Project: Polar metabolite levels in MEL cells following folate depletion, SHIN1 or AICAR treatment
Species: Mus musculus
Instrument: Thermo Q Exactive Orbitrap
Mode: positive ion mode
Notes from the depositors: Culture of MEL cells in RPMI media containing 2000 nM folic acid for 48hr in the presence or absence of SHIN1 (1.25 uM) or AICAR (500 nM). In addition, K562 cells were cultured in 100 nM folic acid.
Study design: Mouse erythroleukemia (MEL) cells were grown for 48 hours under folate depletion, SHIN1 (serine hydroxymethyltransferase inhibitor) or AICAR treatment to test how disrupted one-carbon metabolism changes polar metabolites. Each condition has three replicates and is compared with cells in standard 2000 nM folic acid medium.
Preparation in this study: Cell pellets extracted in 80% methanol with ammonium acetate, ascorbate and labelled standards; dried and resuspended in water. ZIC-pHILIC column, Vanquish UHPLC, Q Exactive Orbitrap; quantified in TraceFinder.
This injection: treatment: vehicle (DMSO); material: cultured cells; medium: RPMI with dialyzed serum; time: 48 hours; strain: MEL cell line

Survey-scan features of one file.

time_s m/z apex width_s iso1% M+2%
30 149.024 1.3e6 39 - -
73 149.024 1.3e6 24 - -
97 775.546 4.7e5 6 - -
97 790.564 2.5e5 6 - -
98 387.290 4.1e5 7 37 -
98 337.274 3.3e5 6 15 -
98 363.290 2.9e5 6 16 -
99 810.530 1.8e6 12 57 -
99 627.535 1.6e6 10 49 -
99 577.520 1.5e6 10 45 -
99 812.545 1.3e6 7 37 -
99 834.530 1.2e6 9 50 -
99 885.547 1.1e6 10 67 -
99 884.544 1.1e6 7 - -
99 784.514 1.0e6 10 - -
99 625.519 1.0e6 13 - -
99 749.530 9.6e5 6 - -
99 629.551 9.0e5 10 45 -
99 808.514 8.0e5 9 62 -
99 311.258 7.8e5 7 18 -
99 814.560 7.5e5 13 - -
99 313.274 6.9e5 10 24 -
99 651.535 6.4e5 9 37 -
99 653.550 5.7e5 9 - -
99 575.504 5.3e5 6 - -
99 584.526 5.3e5 9 - -
99 605.551 5.2e5 6 - -
99 862.559 5.1e5 7 - -
99 567.439 4.8e5 7 - -
99 735.500 4.6e5 7 - -
99 900.560 4.5e5 6 - -
99 638.572 4.2e5 12 - -
99 599.504 4.1e5 6 - -
99 100.266 4.0e5 6 - -
99 523.413 3.8e5 9 35 -
99 623.503 3.6e5 6 - -
99 816.575 3.0e5 7 - -
100 836.544 1.8e6 9 56 -
100 762.529 1.7e6 10 - -
100 663.454 1.7e6 7 50 -
100 788.545 1.6e6 9 41 -
100 902.575 1.6e6 9 52 -
100 760.512 1.4e6 22 49 -
100 786.525 1.1e6 16 56 -
100 680.480 1.1e6 9 61 -
100 603.535 1.1e6 10 41 -
100 928.592 1.1e6 9 66 -
100 538.520 1.1e6 9 - -
100 887.564 8.4e5 9 - -
100 84.507 7.7e5 17 - -
100 930.606 7.3e5 9 66 -
100 612.556 7.1e5 12 - -
100 878.574 7.1e5 9 - -
100 646.615 6.6e5 13 - -
100 601.520 5.4e5 9 - -
100 863.563 5.4e5 7 83 -
100 520.509 5.0e5 7 31 -
100 611.464 4.6e5 6 - -
100 655.491 4.1e5 7 - -
100 876.560 3.8e5 6 - -
100 889.577 3.7e5 7 - -
100 519.378 3.6e5 9 - -
100 595.470 3.5e5 6 - -
100 782.496 3.4e5 7 - -
100 911.564 3.3e5 7 - -
100 861.547 3.0e5 7 - -
100 98.374 2.7e5 6 - -
100 488.326 2.7e5 10 - -
102 738.507 1.5e6 16 47 -
102 742.537 1.4e6 19 43 -
102 830.571 1.4e6 12 50 -
102 750.539 1.4e6 22 55 -
102 734.498 1.1e6 10 - -
102 725.526 1.1e6 14 48 -
102 880.588 1.0e6 10 60 -
102 429.373 9.8e5 9 23 3
102 856.584 9.4e5 12 67 -
102 610.184 8.1e5 9 44 -
102 747.535 7.9e5 7 93 -
102 854.571 7.8e5 13 - -
102 722.509 7.2e5 16 47 -
102 794.568 7.1e5 16 - -
102 748.524 7.0e5 9 - -
102 684.203 7.0e5 12 - -
102 800.578 6.9e5 13 - -
102 858.600 6.8e5 10 - -
102 592.420 6.8e5 7 73 -
102 637.305 6.7e5 9 - -
102 628.194 6.6e5 12 - -
102 539.524 6.6e5 6 - -
102 758.497 6.3e5 16 - -
102 607.430 6.2e5 7 - -
102 796.583 6.2e5 10 - -
102 659.481 6.0e5 12 100 -
102 860.616 5.9e5 17 - -
102 615.454 5.8e5 10 - -
102 621.770 5.3e5 7 - -
102 87.174 5.0e5 19 - -
102 533.718 4.9e5 11 90 -
102 665.796 4.9e5 9 - -
